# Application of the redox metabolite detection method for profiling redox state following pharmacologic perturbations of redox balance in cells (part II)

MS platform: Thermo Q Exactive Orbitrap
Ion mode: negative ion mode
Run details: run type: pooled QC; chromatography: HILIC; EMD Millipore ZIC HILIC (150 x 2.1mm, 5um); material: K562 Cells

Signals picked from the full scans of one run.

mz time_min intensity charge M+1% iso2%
814.922 4.74 6.0e5 - - -
94.981 4.77 1.8e6 - - -
561.992 4.79 7.1e5 1 22 -
166.018 4.81 8.0e5 - - -
834.906 4.81 5.9e5 - - -
181.051 4.88 1.7e6 1 16 -
758.971 4.91 9.2e6 1 33 19
167.035 4.91 6.4e5 - - -
228.013 4.95 2.9e7 1 13 1
272.003 4.95 1.4e7 1 14 5
170.020 4.95 7.1e5 - - -
198.015 4.99 7.4e6 1 14 -
269.039 4.99 1.9e6 - - -
217.021 4.99 1.1e6 - - -
91.022 4.99 8.6e5 - - -
780.953 4.99 7.3e5 1 42 -
362.994 5.02 5.1e7 1 15 4
275.013 5.02 4.5e7 1 12 4
245.015 5.02 4.4e6 1 13 4
143.108 5.02 1.1e6 - - -
319.004 5.02 9.2e5 1 17 5
126.986 5.02 8.3e5 - - -
726.997 5.06 6.3e6 1 38 14
230.008 5.06 1.2e6 1 16 -
73.030 5.06 5.2e5 - - -
384.976 5.09 1.0e6 - - -
81.046 5.09 6.7e5 - - -
115.077 5.09 6.1e5 - - -
462.919 5.13 6.2e5 - - -
171.139 5.13 5.2e5 - - -
129.019 5.17 5.7e5 - - -
553.005 5.19 5.0e5 - - -
90.028 5.24 6.5e5 - - -
160.062 5.27 8.0e5 - - -
89.024 5.35 1.6e8 - - -
130.088 5.35 3.8e7 1 7 -
237.125 5.35 9.7e5 1 14 -
129.019 5.35 9.2e5 - - -
421.227 5.40 4.9e5 1 30 2
89.021 5.42 1.6e6 - - -
87.009 5.45 6.4e5 - - -
89.025 5.49 2.6e8 1 0 1
90.028 5.49 9.0e6 1 1 -
187.042 5.49 8.8e6 1 7 1
186.046 5.53 2.1e6 - - -
94.981 5.56 1.7e6 - - -
166.055 5.56 1.5e6 - - -
89.028 5.60 1.4e6 - - -
89.028 5.63 7.5e5 - - -
129.020 5.71 1.4e6 - - -
130.087 5.78 2.6e7 1 7 -
89.024 5.78 2.1e7 - - -
146.966 5.96 8.4e5 - - -
115.077 6.00 4.9e5 - - -
89.024 6.03 4.7e6 - - -
129.039 6.03 4.2e6 - - -
217.083 6.03 1.1e6 1 9 -
128.030 6.07 1.8e6 - - -
386.974 6.07 1.5e6 1 14 5
257.078 6.07 1.5e6 1 12 -
430.085 6.07 7.3e5 1 12 -
128.029 6.07 7.2e5 - - -
364.992 6.09 5.9e7 1 16 9
320.063 6.09 5.7e6 1 12 3
279.060 6.09 4.0e6 1 9 -
302.052 6.09 3.7e6 1 12 2
128.035 6.11 2.7e8 - - -
274.000 6.11 8.8e6 1 13 8
173.009 6.11 3.4e6 1 6 -
148.044 6.11 3.1e6 1 6 3
153.997 6.11 2.6e6 1 6 7
230.011 6.11 2.6e6 1 13 8
142.999 6.11 1.9e6 1 6 -
150.017 6.11 1.9e6 1 8 -
130.040 6.11 1.7e6 1 7 -
321.001 6.11 1.6e6 1 12 11
123.999 6.11 1.4e6 - - -
752.977 6.11 1.1e6 - - -
241.021 6.11 9.9e5 1 12 5
129.032 6.11 9.7e5 - - -
165.997 6.11 8.3e5 - - -
150.002 6.11 7.9e5 - - -
197.031 6.11 6.9e5 - - -
167.005 6.11 6.1e5 - - -
203.083 6.14 3.6e6 1 14 -
213.013 6.14 9.4e5 - - -
236.005 6.16 1.0e6 - - -
254.016 6.18 5.5e6 1 6 3
146.966 6.18 9.0e5 - - -
166.054 6.25 1.2e6 - - -
126.905 6.36 9.8e5 - - -
91.022 6.36 6.8e5 - - -
94.981 6.40 1.5e6 - - -
166.054 6.40 1.2e6 - - -
146.046 6.43 5.4e6 1 5 1
338.074 6.43 9.4e5 1 11 2
121.030 6.43 5.9e5 - - -
189.041 6.54 1.1e6 1 6 -
166.055 6.58 1.3e6 - - -
243.062 6.69 8.3e5 1 9 -
116.072 6.91 5.9e6 1 5 -
151.026 6.94 2.7e6 1 6 -
166.055 6.94 1.3e6 - - -
121.030 6.94 1.0e6 - - -
129.019 6.98 3.9e6 - - -
91.022 7.09 6.6e5 - - -
333.019 7.15 9.7e5 - - -
114.056 7.24 1.2e7 - - -
347.026 7.24 5.2e5 - - -
121.030 7.27 1.2e6 - - -
111.009 7.27 4.9e5 1 8 -
115.059 7.31 6.0e5 - - -
261.062 7.38 1.0e6 1 12 -
348.964 7.38 4.8e5 1 12 12
180.067 7.42 8.8e6 1 10 -
151.061 7.42 9.9e5 1 6 -
202.049 7.42 9.6e5 1 11 -
383.123 7.42 6.2e5 1 17 -
166.054 7.45 9.6e5 - - -
105.019 7.49 2.5e6 1 3 -
91.022 7.49 6.2e5 - - -
91.022 7.78 5.7e5 - - -
121.030 7.85 1.8e6 - - -
367.106 7.85 1.4e6 1 13 4
136.033 7.85 5.5e5 - - -
327.057 7.89 1.4e6 1 11 4
179.056 7.89 7.6e5 1 7 -
71.014 7.89 7.2e5 1 4 -
91.022 7.89 6.5e5 - - -
323.080 7.89 5.6e5 1 13 1
113.024 7.89 5.5e5 1 8 -
287.052 7.96 1.2e6 1 11 3
167.021 8.03 3.6e6 1 5 -
166.054 8.07 9.7e5 - - -
163.025 8.11 1.3e7 1 6 1
103.004 8.11 3.1e6 1 3 -
355.052 8.11 1.7e6 1 13 3
94.981 8.11 1.5e6 - - -
128.035 8.11 6.5e5 - - -
331.054 8.11 6.0e5 1 11 -
145.014 8.11 5.7e5 - - -
165.041 8.14 2.3e6 - - -
135.030 8.18 2.0e7 1 4 1
325.095 8.22 1.2e6 - - -
279.053 8.22 7.3e5 1 11 -
111.009 8.22 5.3e5 - - -
181.072 8.25 4.6e6 1 6 -
106.996 8.25 9.2e5 1 5 -
316.991 8.29 3.2e7 1 10 8
197.987 8.29 2.5e7 1 8 5
153.997 8.29 3.7e6 1 8 5
634.992 8.29 1.7e6 1 25 17
656.974 8.29 1.1e6 1 26 17
185.969 8.29 9.6e5 - - -
229.959 8.29 5.8e5 1 5 11
678.958 8.29 5.2e5 1 29 18
320.998 8.29 5.0e5 1 7 6
270.946 8.32 1.5e6 1 7 98
111.009 8.32 1.2e6 - - -
189.004 8.32 5.9e5 - - -
338.973 8.34 1.6e6 1 11 11
98.967 8.36 1.6e6 - - -
142.999 8.40 4.8e6 1 5 6
217.049 8.40 3.3e6 1 10 30
229.997 8.40 1.1e6 1 23 -
145.014 8.43 4.2e7 1 6 1
173.009 8.43 6.1e6 1 6 -
96.970 8.43 5.3e6 1 1 -
99.009 8.43 3.7e6 1 5 -
208.986 8.43 3.5e6 1 8 33
111.009 8.43 2.1e6 1 6 -
226.013 8.43 1.7e6 1 9 31
190.036 8.43 1.4e6 1 7 -
115.004 8.43 1.3e6 - - -
157.037 8.43 1.2e6 - - -
92.928 8.43 1.1e6 - - -
94.925 8.43 9.4e5 - - -
245.044 8.43 6.0e5 1 8 27
246.057 8.43 5.1e5 - - -
244.023 8.43 4.9e5 - - -
226.997 8.45 4.7e7 1 7 34
112.988 8.47 1.1e6 - - -
128.035 8.47 1.0e6 - - -
85.030 8.47 1.0e6 - - -
117.019 8.47 1.0e6 - - -
130.889 8.47 9.6e5 - - -
180.991 8.47 5.8e5 - - -
245.007 8.49 5.0e5 1 9 -
215.033 8.58 2.2e7 1 7 35
308.099 8.61 6.4e5 1 17 1
118.051 8.65 3.0e6 1 5 -
101.024 8.65 8.1e5 - - -
298.115 8.69 7.5e5 1 11 -
88.040 8.72 4.2e6 - - -
94.981 8.72 1.5e6 - - -
71.014 8.72 1.4e6 - - -
113.024 8.72 1.2e6 - - -
91.022 8.72 7.1e5 - - -
242.080 8.72 6.8e5 1 9 -
292.073 8.72 4.9e5 1 8 39
256.096 8.74 1.0e6 1 8 -
154.062 8.76 5.9e6 1 7 -
130.062 8.76 5.3e6 1 5 -
171.007 8.76 4.6e6 1 3 -
318.096 8.76 3.5e6 1 9 3
197.022 8.76 8.4e5 1 5 -
387.166 8.78 1.6e6 1 16 3
88.040 8.79 7.8e6 1 3 -
195.051 8.79 4.1e6 1 7 1
310.126 8.79 2.0e6 1 11 2
366.110 8.79 1.1e6 - - -
353.090 8.79 7.6e5 1 13 -
283.114 8.81 1.3e6 1 8 -
165.041 8.83 8.5e6 1 5 -
130.051 8.83 8.0e6 1 5 1
71.014 8.83 2.1e6 - - -
310.115 8.83 1.9e6 1 11 1
112.052 8.83 4.9e5 - - -
367.106 8.87 4.2e6 1 13 4
87.009 8.87 9.6e5 - - -
94.981 8.90 1.5e6 - - -
139.985 8.94 2.9e7 1 2 9
295.043 8.96 5.5e5 1 12 10
89.024 8.97 3.4e6 - - -
179.056 8.97 2.2e6 1 6 -
101.024 8.97 1.5e6 - - -
99.009 8.97 1.0e6 - - -
111.009 8.97 9.0e5 1 8 -
143.035 8.97 5.7e5 - - -
353.054 8.99 1.3e6 1 12 8
348.107 8.99 5.7e5 1 14 -
121.030 9.01 5.0e6 - - -
129.019 9.01 4.5e6 1 7 -
147.030 9.01 3.6e6 1 6 -
168.043 9.01 1.4e6 - - -
206.031 9.01 1.3e6 - - -
346.056 9.01 8.4e5 1 11 1
379.070 9.01 7.3e5 1 15 7
161.046 9.01 7.2e5 - - -
119.035 9.01 5.9e5 - - -
331.072 9.04 2.0e7 1 13 4
165.020 9.04 1.3e7 1 9 1
325.126 9.04 2.6e6 1 13 1
272.089 9.04 1.5e6 - - -
319.079 9.04 1.0e6 1 8 -
337.089 9.04 7.3e5 1 15 -
363.075 9.06 8.6e5 1 11 -
313.113 9.06 6.7e5 1 14 -
662.104 9.08 2.8e6 1 28 6
127.051 9.08 2.1e6 1 5 -
167.044 9.08 6.6e5 - - -
307.034 9.10 7.3e5 - - -
145.062 9.12 3.8e7 1 5 1
191.020 9.12 6.7e6 1 6 -
195.051 9.12 5.1e6 - - -
540.054 9.12 1.6e6 1 19 3
371.084 9.12 1.1e6 1 15 -
367.053 9.15 3.9e6 - - -
94.981 9.15 1.7e6 - - -
189.004 9.15 1.1e6 - - -
87.009 9.19 3.5e6 - - -
322.022 9.19 1.5e6 1 13 14
365.037 9.19 1.4e6 - - -
838.140 9.19 8.4e5 - - -
271.004 9.21 1.4e6 - - -
174.017 9.22 6.4e6 - - -
301.043 9.22 1.7e6 1 20 -
385.063 9.22 1.0e6 - - -
175.052 9.22 7.6e5 - - -
351.057 9.26 5.3e7 1 14 3
124.007 9.26 3.7e7 1 2 5
175.017 9.26 1.1e7 - - -
175.018 9.26 1.1e7 - - -
359.043 9.26 9.6e6 1 12 5
87.009 9.26 5.9e6 - - -
131.046 9.26 4.6e6 - - -
113.024 9.26 2.5e6 - - -
358.047 9.26 2.2e6 - - -
175.013 9.26 1.9e6 - - -
175.010 9.26 1.6e6 - - -
112.988 9.26 9.5e5 - - -
73.030 9.26 7.7e5 - - -
300.040 9.28 1.4e7 - - -
175.025 9.30 1.5e9 1 7 1
115.004 9.30 3.9e7 1 4 -
456.087 9.30 2.0e6 1 18 14
249.022 9.30 1.5e6 - - -
375.003 9.30 1.1e6 1 7 -
374.043 9.30 7.9e5 - - -
113.036 9.30 6.6e5 - - -
373.027 9.30 5.9e5 - - -
127.004 9.33 1.8e6 - - -
174.962 9.33 1.8e6 - - -
175.039 9.33 1.1e6 - - -
175.037 9.40 2.3e6 - - -
135.030 9.40 1.7e6 - - -
373.039 9.44 4.0e6 - - -
197.007 9.44 7.2e5 - - -
406.009 9.47 6.8e5 1 15 -
368.056 9.55 5.5e5 - - -
341.052 9.58 1.2e6 1 20 -
134.047 9.58 7.0e5 - - -
534.123 9.58 5.1e5 1 25 -
165.020 9.62 1.2e7 1 8 -
121.030 9.62 4.1e6 - - -
214.049 9.62 3.0e6 1 4 -
129.019 9.62 2.0e6 - - -
104.035 9.62 1.2e6 - - -
74.025 9.62 1.2e6 - - -
78.959 9.65 1.5e6 - - -
182.059 9.69 1.2e7 1 5 -
96.970 9.69 1.2e7 - - -
244.059 9.69 9.6e6 1 6 2
102.056 9.69 3.2e6 1 4 -
122.985 9.69 1.3e6 - - -
280.036 9.69 9.5e5 1 7 1
152.012 9.69 7.9e5 - - -
154.028 9.69 5.1e5 - - -
174.041 9.73 6.6e7 1 6 1
146.046 9.73 5.5e7 1 5 1
128.035 9.73 6.6e6 1 5 -
130.051 9.73 3.0e6 1 7 -
350.074 9.73 1.5e6 1 19 4
329.113 9.73 1.3e6 1 14 1
114.020 9.73 7.8e5 - - -
168.028 9.73 7.4e5 - - -
315.081 9.73 6.5e5 1 10 -
156.030 9.73 5.2e5 - - -
91.022 9.80 6.9e5 - - -
686.125 9.89 5.9e5 1 28 12
132.030 9.90 1.2e7 1 4 1
165.020 9.90 8.9e6 - - -
304.061 9.90 7.8e6 1 11 4
153.997 9.90 6.8e6 1 6 5
367.053 9.90 2.2e6 1 14 4
503.055 9.92 1.9e7 1 20 8
171.007 9.94 3.2e6 1 6 -
121.030 9.98 3.2e6 - - -
525.038 9.98 6.5e5 1 24 8
91.022 10.01 7.0e5 - - -
337.056 10.05 1.5e6 1 10 -
426.023 10.05 1.5e6 1 11 11
78.959 10.09 1.8e6 - - -
210.029 10.12 8.3e6 1 4 1
135.030 10.12 3.0e6 1 5 1
421.065 10.12 1.6e6 1 9 2
232.011 10.12 8.6e5 1 4 -
192.018 10.12 7.9e5 - - -
207.015 10.12 5.9e5 - - -
273.038 10.12 5.5e5 1 9 6
277.944 10.14 3.2e6 1 7 9
606.076 10.16 1.1e7 1 19 5
613.143 10.16 6.6e5 1 22 6
117.019 10.19 2.5e6 1 4 -
302.534 10.19 1.3e6 2 19 -
361.019 10.19 6.5e5 1 13 2
147.030 10.23 3.2e6 - - -
168.991 10.23 7.4e5 - - -
129.020 10.38 3.0e6 - - -
147.030 10.41 3.9e6 - - -
145.014 10.45 2.1e6 1 5 -
94.981 10.49 1.5e6 - - -
229.012 10.52 4.8e5 1 7 -
245.972 10.70 1.3e6 1 9 5
221.060 10.70 1.1e6 1 8 6
314.906 10.74 1.4e6 - - -
333.060 10.74 1.2e6 1 10 3
412.883 10.74 6.9e5 - - -
133.014 10.78 3.8e7 1 4 1
105.019 10.78 1.7e6 1 4 -
78.959 10.78 1.5e6 - - -
129.019 10.78 1.2e6 - - -
168.991 10.78 9.0e5 - - -
275.022 10.78 6.8e5 1 9 -
89.024 10.78 6.6e5 - - -
179.056 10.81 2.3e7 1 8 1
194.947 10.81 1.1e7 - - -
96.970 10.81 1.1e7 - - -
176.936 10.81 6.4e6 - - -
115.004 10.81 3.6e6 1 5 -
259.023 10.81 1.9e6 1 8 2
292.924 10.81 1.8e6 - - -
161.046 10.81 1.4e6 1 5 -
216.929 10.81 1.3e6 - - -
209.030 10.81 1.1e6 - - -
299.015 10.81 8.5e5 1 6 -
128.035 10.81 7.3e5 - - -
359.120 10.81 5.0e5 1 14 -
277.033 10.83 2.1e6 1 7 2
357.000 10.83 7.8e5 1 8 5
165.041 10.85 9.5e5 - - -
395.065 10.85 5.3e5 1 13 6
254.913 10.85 5.2e5 - - -
445.054 10.85 4.9e5 1 15 -
394.966 10.89 4.8e5 1 14 8
289.033 10.90 1.1e6 - - -
91.022 10.92 6.2e5 - - -
129.019 10.96 1.0e6 - - -
128.035 10.96 7.3e5 - - -
285.050 10.98 8.9e5 1 8 -
